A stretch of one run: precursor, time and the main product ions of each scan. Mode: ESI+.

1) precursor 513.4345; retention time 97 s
strong (>30%): 328.2043 327.2000 133.0849 496.3922
medium (5-30%): 501.3497 500.3504 177.1106 89.0600 134.0884 283.1741
weak (<5%): 222.1412 497.3401 178.1146 284.1826

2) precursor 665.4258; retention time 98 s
strong (>30%): 184.0730 665.4216 522.3533
medium (5-30%): 504.3423
weak (<5%): 124.9997 339.2885

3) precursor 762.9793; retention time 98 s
strong (>30%): 665.4229 762.9828
medium (5-30%): 522.3542 104.1069 478.3291 496.3395 534.2921
weak (<5%): 515.3124 510.3535 184.0715 313.2736 478.2590 658.2747 449.1938

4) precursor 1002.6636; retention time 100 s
strong (>30%): 991.6703 570.3542 992.6729 496.3383
medium (5-30%): 184.0727 518.3198 1002.6595 552.3444
weak (<5%): 497.3430 459.2491 478.3270 519.3201 599.4341 510.3538

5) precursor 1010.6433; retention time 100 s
strong (>30%): 1010.6447 1002.6577 1003.1581 991.6710
medium (5-30%): 992.6733 496.3367 518.3212
weak (<5%): 534.2935 926.5198 510.3558 762.9830 515.3110 478.3308 497.3427

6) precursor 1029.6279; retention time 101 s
strong (>30%): 1029.6257 1019.6911
medium (5-30%): 534.2934 497.3415
weak (<5%): 496.3378 475.2195 523.3580 524.3608 522.3550 184.0724 498.3443 1011.1456 1010.6469 1017.6929

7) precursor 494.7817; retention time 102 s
strong (>30%): 468.3879 283.1741
medium (5-30%): 451.3629 184.0708
weak (<5%): 177.1117 313.2711 133.0853 195.1227 239.1483 454.2946 478.3218

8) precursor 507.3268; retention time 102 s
strong (>30%): 498.3434
medium (5-30%): 184.0721 496.3385 480.3337 185.0754 459.2470 186.0765 478.3273
weak (<5%): 104.1068 313.2729 315.2779 497.3424 124.9980 421.2576

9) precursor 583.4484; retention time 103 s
strong (>30%): 496.3374 533.3423
medium (5-30%): 184.0719 478.3271
weak (<5%): 583.4402 525.3591 104.1057 498.3428 485.2659 522.3593

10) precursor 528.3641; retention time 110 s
strong (>30%): 524.3610 528.3635
medium (5-30%): 469.2907 184.0732 506.3501 185.0765 186.0767
weak (<5%): 387.2883 104.1068 339.2916 425.2619 510.2957 125.0000 504.3421

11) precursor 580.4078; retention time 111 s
strong (>30%): 522.3559
medium (5-30%): 485.2644 544.3361 184.0730 580.4071 504.3452
weak (<5%): 339.2894 104.1070

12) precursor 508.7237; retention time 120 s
strong (>30%): 482.3600
medium (5-30%): 482.4019 283.1751 184.0730 465.3771
weak (<5%): 239.1482 177.1132

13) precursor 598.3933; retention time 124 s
strong (>30%): 598.3870 591.3861
medium (5-30%): 184.0724 511.3588 591.3371 510.3536 580.3758
weak (<5%): 435.2478 538.3465 104.1079 493.3560 535.3199 516.3807 589.4594

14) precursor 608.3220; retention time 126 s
strong (>30%): 532.3373 473.2638 608.3231
medium (5-30%): 327.2887
weak (<5%): 532.2816 492.2791 548.3058 146.9813 463.2123 429.2393 104.1075

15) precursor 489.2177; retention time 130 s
strong (>30%): 377.0911 482.4041 489.2164 433.1536 283.1747 321.0280
medium (5-30%): 147.0202 465.3804 482.3625 165.0292
weak (<5%): 175.0148 177.1108 133.0865 241.0617

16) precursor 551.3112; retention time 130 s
strong (>30%): 531.2738 534.2838
medium (5-30%): 119.0849 531.3869 508.3774 120.0883 531.1658 133.0641 263.1286 397.2053
weak (<5%): 472.2934 307.1184 551.3080 411.1786

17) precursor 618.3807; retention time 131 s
strong (>30%): 553.2558 618.3794
medium (5-30%): 88.1126
weak (<5%): 531.2773 419.1833 512.2037 559.1669

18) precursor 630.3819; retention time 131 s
strong (>30%): 618.3787 553.2549 630.3813
medium (5-30%): 618.1818 531.2747 119.0855
weak (<5%): 397.2004 263.1266 100.1120 618.4764 559.1727 133.0633 551.4915 243.1018

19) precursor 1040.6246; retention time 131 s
strong (>30%): 510.3566 553.2557
medium (5-30%): 630.3810 1040.6261 618.3799 531.2730
weak (<5%): 492.3494 509.3789 508.3774 184.0723 532.2759 630.2565 546.3556 509.3997

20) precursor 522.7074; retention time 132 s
strong (>30%): 443.3342 184.0728
medium (5-30%): 504.3456 104.1073
weak (<5%): 377.3221 124.9982 339.2886 394.3508 441.9315 195.1275 258.1106

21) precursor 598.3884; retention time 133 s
strong (>30%): 531.2734
medium (5-30%): 598.3845 263.1269 119.0854 548.3616 397.2024 489.2858 548.3002 411.1807 133.0644
weak (<5%): 184.0715 581.2403 307.1225 135.0801

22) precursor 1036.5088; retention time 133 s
strong (>30%): 531.2730 548.2993
medium (5-30%): 1036.5107 598.3857 397.2021 547.3600 548.3568
weak (<5%): 119.0843 598.2982 546.3567 411.1799 307.1155 598.4487 581.2346

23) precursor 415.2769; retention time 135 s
strong (>30%): 399.3083
medium (5-30%): 331.2151 415.2823 313.2049
weak (<5%): 355.2844 373.2223 295.1978 355.2177 399.1955 373.2614 398.0483

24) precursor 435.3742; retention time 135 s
strong (>30%): 399.3092 331.2156 415.2818
medium (5-30%): 313.2045 373.2367
weak (<5%): 59.0635 387.2744 373.2721 165.0287 333.2437 327.2165 379.1118 373.3301 355.2871

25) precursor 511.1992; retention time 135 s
strong (>30%): 511.1984
medium (5-30%): 399.3083 455.1341 184.0732 331.2177 435.3820
weak (<5%): 415.2758 313.2008 185.0739 373.2604 415.2931 435.1634 493.3594 399.3398

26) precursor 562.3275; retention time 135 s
strong (>30%): 562.3278
medium (5-30%): 503.2532 511.1980 511.3590 455.1358 162.9557
weak (<5%): 184.0736 399.3075 341.3078 331.2187 493.3446 415.2790 510.3584 86.0971

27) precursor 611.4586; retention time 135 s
strong (>30%): 569.2278 562.3247
medium (5-30%): 313.2043 569.4315 551.4346 503.2495 524.3746 331.2168
weak (<5%): 184.0724 511.1987 567.4207 455.1367 611.4647 511.3528

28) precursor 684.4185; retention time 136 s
strong (>30%): 672.5253
medium (5-30%): 459.2810 672.4235 684.4214 489.3557 613.3501
weak (<5%): 569.2295 133.0844 177.1121 415.2514 501.3585 655.4986 221.1382 552.4391

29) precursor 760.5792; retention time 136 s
strong (>30%): 716.5524 760.5794
medium (5-30%): 503.3070 672.5204
weak (<5%): 547.3333 177.1104 133.0860 459.2769 716.4126 684.4185 672.4254 699.5295 716.4387 743.5549

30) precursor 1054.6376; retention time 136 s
strong (>30%): 524.3714
medium (5-30%): 1054.6421 716.5518 184.0724 760.5771
weak (<5%): 503.3038 547.3329 506.3582 546.3544 672.5277

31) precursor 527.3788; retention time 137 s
strong (>30%): 527.3802 151.0963 184.0732 333.3006 186.0778
medium (5-30%): 350.3273 185.0767 457.1468 510.1855 187.0788
weak (<5%): 87.1021 509.3714 125.0073 350.2224

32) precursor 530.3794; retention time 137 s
strong (>30%): 530.3802 527.3809
medium (5-30%): 471.3054 341.3066 184.0731 186.0786 347.3107 185.0755
weak (<5%): 333.3000 274.2746 510.1852 350.3259 457.1527 187.0816

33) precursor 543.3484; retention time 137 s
strong (>30%): 530.3804 471.3064
medium (5-30%): 341.3044 527.3853
weak (<5%): 471.3365 527.3666 347.3186 240.0991 350.3484 528.6861 527.1749 347.3027 510.2004 530.1318

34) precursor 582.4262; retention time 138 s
strong (>30%): 524.3733 546.3542 487.2806 184.0731 341.3052
medium (5-30%): 582.4277 146.9817
weak (<5%): 506.3576 363.2905 285.2778 485.7181

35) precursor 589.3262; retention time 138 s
strong (>30%): 524.3697 589.3281 184.0727
medium (5-30%): 546.3525 487.2794 59.0624
weak (<5%): 582.4207 341.3046 506.3602 582.3065 582.4391 582.4540

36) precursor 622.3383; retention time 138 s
strong (>30%): 589.4286 589.3260 622.3384 524.3725
medium (5-30%): 546.3499 506.2897 562.3275
weak (<5%): 582.4194 184.0703 503.2542 477.2306 104.1074 487.2739 447.2159

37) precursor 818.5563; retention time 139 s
strong (>30%): 818.5611 617.1810 677.4819 633.4542
medium (5-30%): 628.4974 616.1779 558.1729
weak (<5%): 677.2400 618.1756 546.3503 557.1652 615.2511 503.2431 633.1851

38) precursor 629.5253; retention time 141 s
strong (>30%): 584.4727 416.2574 415.2538 371.2280 133.0855
medium (5-30%): 547.3576 612.4743 177.1116 488.2812 526.3774 89.0600 134.0887 327.2020 221.1380

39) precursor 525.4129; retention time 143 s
strong (>30%): 184.0731 507.3638 185.0761
medium (5-30%): 104.1078 124.9996 342.3086 105.1108 523.6966
weak (<5%): 86.0975 448.2897 258.1095 341.3042 60.0827 259.1133

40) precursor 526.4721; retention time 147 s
strong (>30%): 184.0738 508.3680 185.0766
medium (5-30%): 186.0779 104.1079 105.1107 124.9995 524.6976
weak (<5%): 343.3125 86.0972 449.2932

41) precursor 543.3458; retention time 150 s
strong (>30%): 543.3461 506.3621
medium (5-30%): 104.1071 341.3049 477.2311 513.8098 506.2944
weak (<5%): 240.0985 507.3624 503.2426 184.0735 341.2393 447.2843 334.9603

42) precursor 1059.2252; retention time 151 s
strong (>30%): 1048.7394 1059.2271
medium (5-30%): 524.3708 525.3748 1047.7389 546.3530
weak (<5%): 1049.7417 506.3615 184.0736 1049.1942 547.3586 507.3647 543.3464 538.3846

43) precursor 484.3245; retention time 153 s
strong (>30%): 341.3051 482.3249 484.3298 343.3111
medium (5-30%): 464.3137 466.3192 310.3110 342.3082 421.2724
weak (<5%): 423.2787 312.3172 467.3190 235.1504 267.2685

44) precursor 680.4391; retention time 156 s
strong (>30%): 581.2431 525.1806 637.3054
medium (5-30%): 337.0235 393.0862 469.1174 184.0731
weak (<5%): 239.0456 582.2426 413.0574 295.1104

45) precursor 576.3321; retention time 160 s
strong (>30%): 538.3849 531.2740 184.0724
medium (5-30%): 576.3341 119.0853 133.0643 397.1992 263.1279
weak (<5%): 411.1744 307.1140 520.3737 521.3257 135.0797 536.6707

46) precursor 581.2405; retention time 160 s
strong (>30%): 581.2425
medium (5-30%): 531.2754 538.3864 525.1830 576.3320 337.0229 393.0840
weak (<5%): 397.2018 576.4067 184.0726 469.1162 263.1266 307.1207 520.3810

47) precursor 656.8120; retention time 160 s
strong (>30%): 639.3125 640.3151 583.2499 637.3053
medium (5-30%): 581.2426 584.2510 582.2452 527.1863 638.3083
weak (<5%): 525.1788 650.4385 654.3306 526.1844 528.1863

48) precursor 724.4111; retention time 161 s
strong (>30%): 724.4102
medium (5-30%): 695.3578 88.1132
weak (<5%): 659.2864 675.2587 637.3063 581.2443 88.0766 638.3067 656.8098

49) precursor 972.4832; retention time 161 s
strong (>30%): 637.3052 654.3325
medium (5-30%): 638.3123 581.2435 972.4855 655.3365
weak (<5%): 582.2480 525.1796 738.4106 635.2678

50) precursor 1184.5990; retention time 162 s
strong (>30%): 637.3053 531.2747 1184.6024
medium (5-30%): 581.2430 638.3088 548.3023 654.3323
weak (<5%): 397.2009 525.1810 582.2453 119.0849 411.1795 972.9871 972.4800

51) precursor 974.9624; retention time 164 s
strong (>30%): 637.3060 659.2880 974.9628
medium (5-30%): 638.3095 654.3321 581.2426 660.2902 639.3118 655.3357
weak (<5%): 640.3152 582.2461 966.4484 966.9502 656.3389

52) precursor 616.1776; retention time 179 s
strong (>30%): 616.1766
medium (5-30%): 539.2577 557.1606
weak (<5%): 556.2825 483.1927 556.4387 373.0984 357.0702 159.0804 498.1492 614.2134 468.3491 356.0711 144.0586

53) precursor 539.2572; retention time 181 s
strong (>30%): 184.0725 539.2540 159.0798 413.2670 521.3781
medium (5-30%): 185.0768 379.2813 477.2591 413.3221 104.1090 131.0841 231.0805 253.1222 124.9995

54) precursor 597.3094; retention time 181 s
strong (>30%): 539.3899 597.3070
medium (5-30%): 539.2520 521.3763 184.0734 537.2821 538.3904 59.0620 455.1270 185.0754
weak (<5%): 319.2257 539.3241 159.0790 403.2072

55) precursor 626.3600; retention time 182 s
strong (>30%): 626.3582 597.4470 597.3114
medium (5-30%): 539.3886 88.1131 539.2547 433.3707 609.3870
weak (<5%): 597.1850 455.1361 597.4869 530.1428 165.0902 433.3951

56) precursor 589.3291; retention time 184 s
strong (>30%): 531.2736 589.3263 59.0622
medium (5-30%): 576.3300 263.1271 397.1992
weak (<5%): 411.1794 307.1169 119.0850 569.2321 235.1482 587.4387 133.0645 237.1653

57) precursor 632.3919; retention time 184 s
strong (>30%): 589.3247
medium (5-30%): 531.2725 435.1635 102.1278 576.3410
weak (<5%): 88.1119 533.2725 531.3054 570.1667 587.4385 615.1777 219.1729 545.2780 263.1259

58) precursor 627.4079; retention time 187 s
strong (>30%): 219.1739 618.1810 618.3748 627.4101 531.2730
medium (5-30%): 559.1688 434.3980 618.4164 573.3333
weak (<5%): 523.1778 433.3890 610.4318 567.1971 500.1411

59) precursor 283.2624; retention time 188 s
strong (>30%): 283.2605 114.9615 247.2389 171.0223 265.2551 149.1293 241.1133
medium (5-30%): 182.0515 238.1541 177.1622 95.0879 227.0849 128.0939 266.1360

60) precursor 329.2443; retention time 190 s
strong (>30%): 329.2424 327.2878
medium (5-30%): 327.0770
weak (<5%): 327.1753 327.1929 152.0614 271.2540 233.0343

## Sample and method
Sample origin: Mus musculus
Treatment: maternal Mediterranean high-fat diet, no BPA
Material: plasma
Time: 10 months
Dataset: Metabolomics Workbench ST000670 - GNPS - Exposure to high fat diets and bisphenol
